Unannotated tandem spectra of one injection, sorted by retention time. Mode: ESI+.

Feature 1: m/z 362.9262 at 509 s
336.931 13
323.960 16
313.031 11
305.943 13
296.997 12
294.875 20
276.878 17
248.944 11
228.976 11
226.998 12
226.954 100
226.060 28
225.056 34
196.144 11

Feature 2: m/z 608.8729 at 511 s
569.412 11
496.990 10
472.903 17
472.840 10
404.920 29
402.899 10
352.905 15
336.953 11
336.930 43
226.951 100
225.052 12
216.920 12
200.951 53
198.954 9

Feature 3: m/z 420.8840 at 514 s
355.014 51
328.060 22
324.959 27
322.961 63
284.957 20
268.995 19
255.112 20
254.974 42
239.927 25
239.144 31
226.952 100
216.918 61
205.879 20
198.958 40

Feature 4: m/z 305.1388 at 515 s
274.973 24
269.068 13
262.204 12
255.934 21
250.902 17
245.126 100
244.103 25
243.241 25
239.024 22
222.988 17
212.240 19
203.929 16
201.858 23
199.122 26

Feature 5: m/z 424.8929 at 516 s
355.019 6
331.925 8
288.935 8
288.921 67
258.980 8
246.132 9
245.157 9
245.119 100
240.954 7
239.162 12
239.153 18
226.944 7
220.933 50
203.073 13

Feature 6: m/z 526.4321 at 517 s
509.399 18
411.867 14
361.976 15
329.244 16
327.197 100
283.172 16
275.892 32
258.950 19
256.960 26
247.036 14
240.905 18
226.950 97
225.053 24
198.956 41

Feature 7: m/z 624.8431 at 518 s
569.385 25
456.904 16
430.923 18
424.902 21
424.895 21
424.888 18
420.887 21
415.268 16
361.024 16
288.938 27
284.993 23
226.951 100
216.922 18
198.957 30

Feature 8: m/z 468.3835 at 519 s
452.772 17
423.807 10
414.384 12
387.979 12
330.903 25
327.121 10
289.888 11
288.149 10
283.172 100
267.106 12
262.961 10
262.922 41
245.116 82
238.924 10

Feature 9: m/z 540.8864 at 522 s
522.548 15
473.917 16
404.918 20
371.224 15
336.962 23
336.927 100
335.036 28
327.200 56
288.919 38
283.178 16
265.040 15
226.953 95
225.052 15
200.949 88

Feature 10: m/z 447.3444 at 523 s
438.836 24
378.927 22
328.923 34
325.003 23
322.965 34
276.885 23
262.924 35
260.868 25
242.918 43
227.949 25
226.950 100
225.054 24
215.089 25
200.948 64

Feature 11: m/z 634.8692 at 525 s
498.904 9
492.877 8
430.936 16
430.913 41
429.921 8
362.926 43
294.924 7
270.964 14
265.046 8
250.893 12
242.925 9
226.952 100
225.052 13
200.947 8

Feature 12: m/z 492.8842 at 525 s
448.853 13
443.791 11
359.161 11
331.929 13
327.002 11
288.924 100
284.970 12
263.127 11
240.945 15
236.938 11
236.880 10
226.951 78
225.055 16
220.945 25

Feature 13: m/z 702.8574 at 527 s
566.903 10
566.880 12
566.822 8
520.847 9
498.908 16
496.836 9
431.921 7
430.946 8
430.913 53
362.955 7
294.944 12
246.946 11
226.951 100
198.961 12

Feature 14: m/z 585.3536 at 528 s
537.869 22
401.886 25
382.923 18
380.954 17
371.214 21
365.292 17
312.949 22
284.998 27
262.924 17
234.932 19
226.968 18
226.952 100
220.934 21
198.955 31

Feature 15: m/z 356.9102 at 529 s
338.368 9
338.341 16
323.171 10
297.168 9
288.935 19
288.918 16
282.899 9
275.847 9
255.175 9
237.920 9
222.874 15
220.934 100
218.915 9
202.086 10

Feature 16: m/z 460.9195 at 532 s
394.149 24
378.998 22
373.150 22
337.125 21
322.876 28
302.904 25
297.108 24
266.893 21
262.901 23
257.074 20
226.952 100
200.952 24
198.956 86
195.118 22

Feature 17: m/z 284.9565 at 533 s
283.112 90
275.004 87
267.158 80
255.112 90
252.157 90
251.181 83
249.210 93
245.121 90
244.891 93
227.228 90
225.048 90
216.940 87
214.988 83
203.108 100

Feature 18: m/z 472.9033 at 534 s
440.919 13
410.880 13
407.026 14
390.940 13
377.944 14
336.928 45
294.948 13
294.922 17
293.210 14
270.976 13
254.898 14
226.950 100
220.940 12
200.951 89

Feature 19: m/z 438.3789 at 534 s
436.407 12
371.159 21
322.839 15
311.054 10
303.914 14
300.892 21
288.923 13
244.946 11
240.161 13
240.144 10
239.149 100
232.910 36
226.947 14
195.118 15

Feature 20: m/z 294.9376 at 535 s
293.222 22
293.210 37
293.097 11
250.214 10
246.188 10
240.985 20
235.078 9
227.051 10
226.954 100
225.048 48
217.042 10
210.975 9
203.106 10
197.869 11

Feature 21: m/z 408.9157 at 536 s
407.119 9
394.322 12
392.306 10
354.171 10
340.048 10
312.045 11
311.035 13
272.945 36
227.041 15
226.950 11
225.053 18
206.906 18
204.955 13
195.121 100

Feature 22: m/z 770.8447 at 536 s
722.813 10
634.876 9
566.882 18
498.905 21
430.907 17
362.924 11
304.894 8
242.922 10
227.959 11
226.982 8
226.950 100
216.921 9
200.958 10
198.958 15

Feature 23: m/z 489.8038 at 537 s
378.906 13
366.934 18
361.040 13
352.896 23
327.016 16
306.983 12
288.922 73
284.994 20
256.956 14
226.969 17
226.950 100
216.942 14
216.925 27
200.951 28

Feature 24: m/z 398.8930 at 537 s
381.733 22
381.371 32
378.748 24
355.008 35
339.034 32
331.917 23
329.241 28
317.191 23
303.926 32
296.361 22
272.937 32
262.919 100
222.908 22
204.913 28

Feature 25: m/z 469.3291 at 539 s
469.327 100
398.899 20
330.914 22
283.197 15
283.176 80
279.889 16
270.958 22
270.808 15
268.905 21
262.921 76
245.125 50
245.114 42
226.952 31
200.955 22

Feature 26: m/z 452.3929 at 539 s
440.084 15
424.943 15
387.995 16
385.974 19
337.836 15
283.262 16
267.919 20
246.945 25
239.178 27
239.148 100
232.903 15
226.949 67
225.048 15
208.948 17

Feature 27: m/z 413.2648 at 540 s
413.260 100
387.976 28
315.142 19
301.141 27
278.893 24
275.926 22
275.897 28
271.148 20
228.909 19
226.948 80
216.919 25
212.138 20
200.953 26
199.135 19

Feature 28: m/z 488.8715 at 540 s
414.863 21
376.930 18
352.897 28
327.896 17
288.922 35
282.977 20
282.964 16
267.047 16
242.927 34
226.952 89
225.054 39
217.195 17
216.922 100
200.952 25

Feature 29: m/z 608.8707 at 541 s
472.899 23
404.916 46
404.890 17
362.913 15
336.958 13
336.925 60
288.925 11
256.967 11
227.953 11
226.952 100
225.056 12
216.922 11
200.954 48
200.949 53

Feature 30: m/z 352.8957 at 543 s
351.237 100
321.140 64
309.227 70
292.011 60
279.078 58
277.222 56
271.961 56
252.952 60
249.921 62
225.053 58
216.983 74
205.195 56
203.907 58
199.896 56
